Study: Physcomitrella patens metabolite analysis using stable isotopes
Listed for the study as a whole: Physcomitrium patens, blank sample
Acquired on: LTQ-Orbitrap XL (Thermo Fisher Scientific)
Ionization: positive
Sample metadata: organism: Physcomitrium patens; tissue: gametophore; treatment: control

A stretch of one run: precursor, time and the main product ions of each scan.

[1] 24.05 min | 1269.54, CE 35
635.25   1000
722.59   126
1076.37   132
1106.25   181
1107.21   234
1140.37   135
1174.03   217
1233.21   171
1250.22   169
1250.94   169

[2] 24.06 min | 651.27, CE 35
404.10   25
415.10   34
472.23   38
473.22   86
499.27   29
515.20   67
606.24   81
616.11   126
624.40   110
634.14   1000

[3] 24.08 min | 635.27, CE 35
454.30   49
472.19   106
480.20   38
498.17   62
589.26   205
590.33   76
607.18   194
608.20   64
617.21   1000
618.26   274

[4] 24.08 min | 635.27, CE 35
455.25   50
472.17   50
473.23   128
481.18   40
499.21   67
590.17   329
600.40   29
608.09   321
617.68   145
618.29   1000

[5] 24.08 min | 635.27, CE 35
472.23   66
473.24   86
474.24   125
500.33   137
590.34   97
591.35   263
608.23   118
609.24   299
618.48   370
619.29   1000

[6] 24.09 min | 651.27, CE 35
414.24   50
454.22   36
472.22   123
484.15   21
498.21   35
514.19   34
605.21   70
615.22   115
623.17   101
633.12   1000

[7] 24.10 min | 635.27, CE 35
454.35   39
472.31   108
480.12   36
498.18   60
589.29   193
590.33   73
607.19   203
608.32   54
617.20   1000
618.24   258

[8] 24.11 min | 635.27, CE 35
455.36   42
471.19   29
472.25   45
473.28   97
499.18   42
589.40   36
590.36   252
607.39   66
608.31   223
618.13   1000

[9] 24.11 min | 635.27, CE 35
456.34   47
472.41   44
473.28   45
474.20   84
500.19   89
590.49   35
591.28   228
608.81   88
609.42   166
619.21   1000

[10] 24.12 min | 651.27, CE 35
414.17   36
454.20   25
472.16   103
498.15   36
514.12   23
605.32   58
615.11   94
623.22   71
633.21   1000

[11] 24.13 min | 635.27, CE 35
454.24   36
470.14   33
472.07   86
498.13   48
589.24   143
590.29   56
607.20   140
608.22   50
617.26   1000
618.23   241

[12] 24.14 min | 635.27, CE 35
455.27   35
472.23   40
473.22   93
499.13   43
589.75   51
590.42   211
607.56   39
608.29   214
617.68   112
618.30   1000

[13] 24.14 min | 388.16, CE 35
126.99   114
189.03   66
213.09   266
231.03   604
248.26   80
249.09   241
266.11   62
317.14   107
334.94   1000
352.80   221

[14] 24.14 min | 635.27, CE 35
414.20   27
456.28   27
472.34   31
473.30   33
474.33   62
500.24   53
591.30   158
608.48   32
609.24   162
619.21   1000

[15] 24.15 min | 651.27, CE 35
454.16   20
472.26   66
498.21   26
605.30   47
615.19   60
623.19   63
633.16   1000

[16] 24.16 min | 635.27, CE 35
454.18   29
472.25   49
498.11   23
589.28   106
590.27   39
607.19   94
608.19   29
617.22   1000
618.32   261

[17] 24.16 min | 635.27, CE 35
455.28   22
472.30   28
473.31   47
590.27   142
608.21   123
618.25   1000

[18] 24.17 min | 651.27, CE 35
472.26   49
498.09   24
605.25   40
615.22   55
623.16   52
633.14   1000

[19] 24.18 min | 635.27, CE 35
472.22   21
473.36   21
474.35   26
500.29   25
590.72   23
591.42   94
609.21   94
617.26   21
619.24   1000

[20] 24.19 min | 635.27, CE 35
472.20   34
498.10   20
589.30   72
590.34   29
607.21   66
617.23   1000
618.27   295

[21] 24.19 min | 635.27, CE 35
473.22   30
590.32   84
607.63   28
608.32   71
618.24   1000

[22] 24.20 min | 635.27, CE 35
474.34   30
500.26   21
591.36   90
608.45   20
609.20   72
617.31   26
619.17   1000

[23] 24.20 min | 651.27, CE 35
472.22   33
498.13   30
605.28   46
615.23   41
623.17   53
633.19   1000

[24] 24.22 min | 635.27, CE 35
472.25   33
589.23   59
590.30   25
607.24   51
617.25   1000
618.29   311

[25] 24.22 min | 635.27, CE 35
473.21   23
590.29   72
608.29   79
618.22   1000

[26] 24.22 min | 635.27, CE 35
474.30   25
591.29   68
609.22   86
617.36   24
619.22   1000

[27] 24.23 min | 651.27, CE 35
472.30   34
498.18   28
605.28   43
615.23   35
623.35   52
633.15   1000

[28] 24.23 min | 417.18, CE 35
123.16   299
127.03   376
169.08   1000
213.04   250
231.04   306
259.06   430
277.22   818
380.95   508
398.61   212
399.29   538

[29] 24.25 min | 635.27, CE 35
472.16   31
589.29   60
590.34   24
607.27   113
608.36   36
617.22   1000
618.26   292

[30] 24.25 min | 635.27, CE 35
473.32   34
590.21   89
608.22   189
618.22   1000
